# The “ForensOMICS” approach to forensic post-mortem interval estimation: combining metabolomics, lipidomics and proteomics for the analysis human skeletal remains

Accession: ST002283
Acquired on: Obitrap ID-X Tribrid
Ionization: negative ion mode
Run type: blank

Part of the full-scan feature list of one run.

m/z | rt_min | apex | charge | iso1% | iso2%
506.820 | 1.58 | 4.0e4 | - | - | -
458.027 | 1.58 | 2.4e4 | - | - | -
357.154 | 1.58 | 2.4e4 | - | - | -
473.167 | 1.58 | 2.3e4 | - | - | -
371.097 | 1.58 | 2.1e4 | - | - | -
481.242 | 1.59 | 3.3e4 | - | - | -
403.196 | 1.59 | 3.1e4 | - | - | -
390.963 | 1.59 | 3.0e4 | - | - | -
383.992 | 1.59 | 2.7e4 | - | - | -
542.267 | 1.59 | 2.6e4 | - | - | -
585.107 | 1.59 | 2.3e4 | - | - | -
445.220 | 1.59 | 2.2e4 | - | - | -
359.169 | 1.59 | 2.1e4 | - | - | -
598.738 | 1.59 | 4.0e4 | - | - | -
558.889 | 1.59 | 3.0e4 | - | - | -
443.817 | 1.59 | 2.7e4 | - | - | -
388.090 | 1.59 | 2.6e4 | - | - | -
358.993 | 1.59 | 2.5e4 | - | - | -
375.967 | 1.59 | 2.4e4 | - | - | -
458.802 | 1.59 | 2.3e4 | - | - | -
357.029 | 1.59 | 2.2e4 | - | - | -
440.284 | 1.59 | 2.2e4 | - | - | -
479.227 | 1.59 | 2.1e4 | - | - | -
431.227 | 1.59 | 3.0e4 | - | - | -
500.770 | 1.59 | 2.7e4 | - | - | -
408.149 | 1.59 | 2.5e4 | - | - | -
390.999 | 1.59 | 2.5e4 | - | - | -
724.736 | 1.59 | 2.4e4 | - | - | -
540.251 | 1.59 | 2.0e4 | - | - | -
395.148 | 1.60 | 3.4e4 | - | - | -
434.824 | 1.60 | 3.4e4 | - | - | -
429.233 | 1.60 | 2.8e4 | - | - | -
523.143 | 1.60 | 2.4e4 | - | - | -
620.719 | 1.60 | 2.4e4 | - | - | -
437.101 | 1.60 | 2.4e4 | - | - | -
532.319 | 1.60 | 2.3e4 | - | - | -
421.835 | 1.60 | 2.2e4 | - | - | -
678.838 | 1.60 | 2.2e4 | - | - | -
411.268 | 1.60 | 4.0e4 | - | - | -
438.940 | 1.60 | 3.8e4 | - | - | -
383.147 | 1.60 | 2.4e4 | - | - | -
438.779 | 1.60 | 2.3e4 | - | - | -
416.797 | 1.60 | 2.2e4 | - | - | -
696.704 | 1.60 | 2.1e4 | - | - | -
411.222 | 1.61 | 4.0e4 | - | - | -
564.168 | 1.61 | 2.6e4 | - | - | -
354.964 | 1.61 | 2.7e4 | - | - | -
577.082 | 1.62 | 3.0e4 | - | - | -
501.290 | 1.62 | 2.9e4 | - | - | -
634.975 | 1.62 | 2.9e4 | - | - | -
484.986 | 1.62 | 2.0e4 | - | - | -
492.996 | 1.62 | 3.8e4 | - | - | -
492.010 | 1.62 | 3.3e4 | - | - | -
700.955 | 1.62 | 2.3e4 | - | - | -
440.996 | 1.62 | 2.3e4 | - | - | -
362.933 | 1.62 | 2.1e4 | - | - | -
529.121 | 1.62 | 2.0e4 | - | - | -
541.134 | 1.62 | 2.0e4 | - | - | -
638.964 | 1.63 | 2.1e4 | - | - | -
412.121 | 1.63 | 3.7e4 | - | - | -
549.165 | 1.63 | 3.6e4 | - | - | -
494.998 | 1.63 | 2.8e4 | - | - | -
530.976 | 1.63 | 2.7e4 | - | - | -
524.036 | 1.63 | 2.3e4 | - | - | -
658.958 | 1.64 | 3.3e4 | - | - | -
496.990 | 1.64 | 3.1e4 | - | - | -
478.979 | 1.64 | 3.0e4 | - | - | -
361.089 | 1.64 | 2.2e4 | - | - | -
498.943 | 1.64 | 3.1e4 | - | - | -
369.059 | 1.64 | 2.6e4 | - | - | -
496.005 | 1.64 | 2.2e4 | - | - | -
536.984 | 1.64 | 3.8e4 | - | - | -
542.006 | 1.64 | 3.0e4 | - | - | -
528.975 | 1.64 | 2.7e4 | - | - | -
574.197 | 1.64 | 2.2e4 | - | - | -
407.100 | 1.65 | 3.8e4 | - | - | -
497.033 | 1.65 | 3.6e4 | - | - | -
408.990 | 1.65 | 3.2e4 | - | - | -
561.042 | 1.65 | 2.8e4 | - | - | -
473.254 | 1.65 | 2.7e4 | - | - | -
542.991 | 1.65 | 2.6e4 | - | - | -
617.119 | 1.65 | 2.6e4 | - | - | -
513.020 | 1.65 | 2.4e4 | - | - | -
367.151 | 1.65 | 3.6e4 | - | - | -
550.014 | 1.65 | 3.0e4 | - | - | -
798.922 | 1.65 | 2.7e4 | - | - | -
548.939 | 1.65 | 2.7e4 | - | - | -
683.111 | 1.65 | 2.0e4 | - | - | -
533.170 | 1.65 | 3.4e4 | - | - | -
784.964 | 1.65 | 3.3e4 | - | - | -
678.973 | 1.65 | 3.0e4 | - | - | -
609.052 | 1.65 | 3.0e4 | - | - | -
584.057 | 1.65 | 2.9e4 | - | - | -
519.014 | 1.65 | 2.6e4 | - | - | -
401.075 | 1.65 | 2.6e4 | - | - | -
521.029 | 1.65 | 2.5e4 | - | - | -
607.039 | 1.65 | 2.2e4 | - | - | -
454.977 | 1.65 | 2.1e4 | - | - | -
790.956 | 1.65 | 2.1e4 | - | - | -
422.969 | 1.66 | 3.8e4 | - | - | -
